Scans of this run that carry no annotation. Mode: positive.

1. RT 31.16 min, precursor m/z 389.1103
Ion m/z | 73.0488 | 130.0561 | 149.0420 | 191.0038 | 207.0260 | 223.0648 | 248.9879 | 251.9641 | 266.0198 | 266.9910 | 267.0085 | 267.9900 | 268.0042 | 281.0550 | 282.0439 | 356.0758
INTENSITY | 350 | 55 | 59 | 233 | 709 | 108 | 304 | 382 | 177 | 549 | 118 | 118 | 749 | 303 | 243 | 1000

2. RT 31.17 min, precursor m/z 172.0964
Ion m/z | 57.0748 | 57.9357 | 71.0840 | 72.9392 | 89.9114 | 89.9417 | 98.9595 | 98.9763
INTENSITY | 55 | 111 | 432 | 1000 | 139 | 173 | 73 | 73

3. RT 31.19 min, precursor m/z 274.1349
Ion m/z | 70.0685 | 77.0427 | 88.0735 | 95.0037 | 158.8879 | 171.0387 | 173.0485 | 201.0484 | 256.2617 | 274.1378
INTENSITY | 65 | 51 | 73 | 51 | 49 | 51 | 137 | 1000 | 292 | 86

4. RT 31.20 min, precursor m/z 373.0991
Ion m/z | 73.0490 | 75.0489 | 180.9585 | 224.9385 | 250.9701 | 252.9610 | 267.0042 | 267.0247 | 267.9913 | 268.9974 | 283.0551 | 357.0629 | 357.0776
INTENSITY | 286 | 156 | 121 | 258 | 213 | 629 | 269 | 49 | 49 | 1000 | 214 | 85 | 463

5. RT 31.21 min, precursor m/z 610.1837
Ion m/z | 73.0505 | 147.0642 | 221.0819 | 250.9582 | 265.0215 | 266.9987 | 281.0496 | 326.9645 | 355.0711 | 384.9559 | 400.9873 | 415.0260 | 489.0485 | 610.1755
INTENSITY | 108 | 82 | 319 | 67 | 55 | 479 | 415 | 122 | 1000 | 132 | 84 | 86 | 74 | 374

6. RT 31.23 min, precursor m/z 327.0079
Ion m/z | 51.0246 | 77.0398 | 80.9748 | 98.9848 | 152.0616 | 153.0677 | 168.0557 | 174.9864 | 215.0280 | 227.0872 | 228.0835 | 228.0989 | 233.0361
INTENSITY | 79 | 218 | 175 | 1000 | 695 | 170 | 522 | 73 | 529 | 125 | 126 | 84 | 85

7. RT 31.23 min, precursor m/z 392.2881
Ion m/z | 71.0863 | 77.0399 | 121.0266 | 122.0327 | 149.0248 | 150.0250 | 270.9881 | 359.0786
INTENSITY | 52 | 43 | 81 | 68 | 1000 | 463 | 131 | 93

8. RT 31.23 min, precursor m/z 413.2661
Ion m/z | 71.0845 | 413.2686
INTENSITY | 14 | 1000

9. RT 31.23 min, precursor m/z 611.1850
Ion m/z | 147.0678 | 221.0702 | 221.0871 | 222.0829 | 266.9855 | 267.0028 | 268.0103 | 281.0435 | 282.0573 | 355.0359 | 355.0527 | 355.0701 | 355.0865 | 356.0681 | 401.9828 | 402.0040 | 490.0596 | 611.1859
INTENSITY | 98 | 72 | 168 | 156 | 79 | 79 | 132 | 216 | 216 | 61 | 61 | 273 | 121 | 1000 | 65 | 97 | 143 | 793

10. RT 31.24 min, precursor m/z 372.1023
Ion m/z | 73.0483 | 74.0463 | 134.0150 | 178.9616 | 192.9971 | 208.0323 | 223.9346 | 249.9913 | 250.9674 | 251.9609 | 251.9787 | 265.0182 | 266.0228 | 266.9981 | 267.9973 | 269.9719 | 281.0466 | 282.0525 | 286.0069 | 340.0385 | 355.1034 | 356.0740 | 372.0989
INTENSITY | 279 | 65 | 41 | 94 | 49 | 51 | 88 | 231 | 223 | 334 | 46 | 48 | 57 | 401 | 1000 | 154 | 118 | 374 | 99 | 65 | 110 | 781 | 68

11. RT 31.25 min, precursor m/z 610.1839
Ion m/z | 73.0501 | 147.0590 | 221.0832 | 265.0132 | 266.9962 | 281.0479 | 326.9656 | 326.9733 | 355.0718 | 400.9818 | 415.0222 | 415.0496 | 610.1892
INTENSITY | 47 | 45 | 248 | 75 | 519 | 355 | 84 | 50 | 1000 | 380 | 123 | 57 | 375

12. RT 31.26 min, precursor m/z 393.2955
Ion m/z | 149.0227 | 150.0257 | 393.2992
INTENSITY | 163 | 228 | 1000

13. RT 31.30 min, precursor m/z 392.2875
Ion m/z | 71.0911 | 121.0310 | 149.0240 | 150.0296
INTENSITY | 67 | 124 | 1000 | 523

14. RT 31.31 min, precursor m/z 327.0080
Ion m/z | 77.0385 | 80.9764 | 98.9859 | 152.0578 | 153.0703 | 168.0590 | 174.9851 | 215.0242 | 215.0306 | 226.0796 | 233.0343 | 251.0414
INTENSITY | 207 | 440 | 1000 | 684 | 417 | 131 | 200 | 198 | 296 | 152 | 540 | 374

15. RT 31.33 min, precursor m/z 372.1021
Ion m/z | 73.0477 | 74.0473 | 74.0539 | 101.0585 | 133.0081 | 147.0714 | 149.0466 | 150.0479 | 179.9657 | 192.9746 | 205.0175 | 206.0163 | 208.0038 | 222.9394 | 223.9342 | 248.9858 | 249.9872 | 250.9609 | 250.9765 | 251.9713 | 266.0227 | 266.9973 | 267.9972 | 281.0498 | 282.0529 | 356.0703
INTENSITY | 339 | 62 | 52 | 55 | 56 | 44 | 44 | 59 | 48 | 67 | 86 | 78 | 52 | 72 | 126 | 95 | 276 | 67 | 86 | 562 | 187 | 492 | 1000 | 202 | 101 | 860

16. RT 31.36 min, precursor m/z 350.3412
Ion m/z | 69.0710 | 72.0805 | 87.0639 | 95.0852 | 171.1144 | 309.1730
INTENSITY | 318 | 487 | 714 | 466 | 1000 | 336

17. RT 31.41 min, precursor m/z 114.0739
Ion m/z | 55.0613 | 55.9370 | 68.0546 | 69.0375 | 71.9306 | 72.9380 | 73.0520 | 79.0511 | 96.0829
INTENSITY | 414 | 307 | 194 | 49 | 149 | 1000 | 803 | 156 | 173

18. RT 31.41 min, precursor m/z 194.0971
Ion m/z | 58.0684 | 77.0408 | 107.0508 | 135.0436
INTENSITY | 100 | 249 | 640 | 1000

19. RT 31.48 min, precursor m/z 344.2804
Ion m/z | 71.0875 | 77.0411 | 79.0590 | 81.0718 | 93.0719 | 95.0861 | 98.9818 | 121.0991 | 131.0920 | 152.0624 | 153.0682 | 179.1052 | 215.0286 | 291.1961 | 327.0709 | 327.0958
INTENSITY | 77 | 160 | 41 | 41 | 44 | 276 | 136 | 553 | 52 | 56 | 339 | 61 | 171 | 234 | 1000 | 248

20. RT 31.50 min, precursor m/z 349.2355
Ion m/z | 72.9397 | 91.0550 | 149.0263 | 349.2341
INTENSITY | 66 | 413 | 63 | 1000

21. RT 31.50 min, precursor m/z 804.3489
Ion m/z | 69.0370 | 155.0671 | 155.0828 | 281.0923 | 297.0663 | 367.1247 | 471.1995 | 557.2631
INTENSITY | 650 | 975 | 162 | 656 | 674 | 1000 | 849 | 616

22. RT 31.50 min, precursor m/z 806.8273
Ion m/z | 195.0590 | 281.1074 | 282.0975 | 367.1410 | 453.1649 | 454.1689 | 454.1930 | 539.1874 | 539.2335 | 711.7892 | 711.8099 | 712.2599 | 730.3235 | 754.8099 | 804.2494 | 806.8278
INTENSITY | 10 | 121 | 73 | 79 | 77 | 21 | 21 | 67 | 67 | 39 | 13 | 13 | 39 | 66 | 123 | 1000

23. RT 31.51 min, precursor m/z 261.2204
Ion m/z | 67.0544 | 71.0888 | 98.9705 | 107.0524 | 160.9892 | 160.9991 | 175.9995 | 187.1504
INTENSITY | 299 | 539 | 727 | 733 | 116 | 348 | 242 | 1000

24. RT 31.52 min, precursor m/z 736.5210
Ion m/z | 147.0970 | 147.1043 | 415.2298 | 719.4775
INTENSITY | 217 | 1000 | 730 | 961

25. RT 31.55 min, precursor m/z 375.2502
Ion m/z | 73.0469 | 73.0536 | 75.0444 | 115.0363 | 155.8577 | 189.8621 | 229.0513 | 252.9654 | 253.9648 | 254.9681 | 268.9819 | 268.9955 | 269.9936 | 270.0005 | 270.9866 | 270.9994 | 282.3073 | 283.0429 | 283.1925 | 283.2087 | 357.0672 | 359.0669
INTENSITY | 79 | 183 | 80 | 99 | 77 | 169 | 139 | 1000 | 195 | 441 | 75 | 107 | 101 | 252 | 158 | 227 | 206 | 258 | 103 | 245 | 116 | 203

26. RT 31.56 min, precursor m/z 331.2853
Ion m/z | 57.0790 | 71.0887 | 91.0557 | 98.9836 | 140.9150 | 147.1208 | 313.0223
INTENSITY | 66 | 663 | 83 | 1000 | 519 | 318 | 618

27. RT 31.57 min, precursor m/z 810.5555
Ion m/z | 71.0911 | 87.0428 | 133.0878 | 291.2165 | 335.2586 | 537.4872 | 793.5333
INTENSITY | 99 | 55 | 68 | 201 | 270 | 68 | 1000

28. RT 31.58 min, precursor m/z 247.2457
Ion m/z | 56.9707 | 66.0332 | 71.9545 | 84.9618 | 98.9719 | 124.0864 | 140.9865 | 148.0861 | 157.1103 | 229.1183
INTENSITY | 54 | 58 | 91 | 256 | 107 | 1000 | 436 | 632 | 45 | 163

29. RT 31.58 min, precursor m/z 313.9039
Ion m/z | 73.0474 | 120.9756 | 193.1480 | 265.0163 | 281.0464
INTENSITY | 171 | 88 | 55 | 705 | 1000

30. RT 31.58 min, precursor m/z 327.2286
Ion m/z | 77.0405 | 80.9771 | 98.9845 | 151.0525 | 152.0623 | 153.0691 | 168.0515 | 174.9994 | 215.0241 | 226.0837 | 227.0864 | 233.0372 | 251.0498 | 310.3117 | 327.2249
INTENSITY | 172 | 182 | 1000 | 252 | 723 | 141 | 185 | 76 | 487 | 133 | 65 | 176 | 113 | 50 | 319

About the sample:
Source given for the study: vinegar
MS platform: Agilent 5977B,  TripleTOF5600
Material: commercial vinegar
Data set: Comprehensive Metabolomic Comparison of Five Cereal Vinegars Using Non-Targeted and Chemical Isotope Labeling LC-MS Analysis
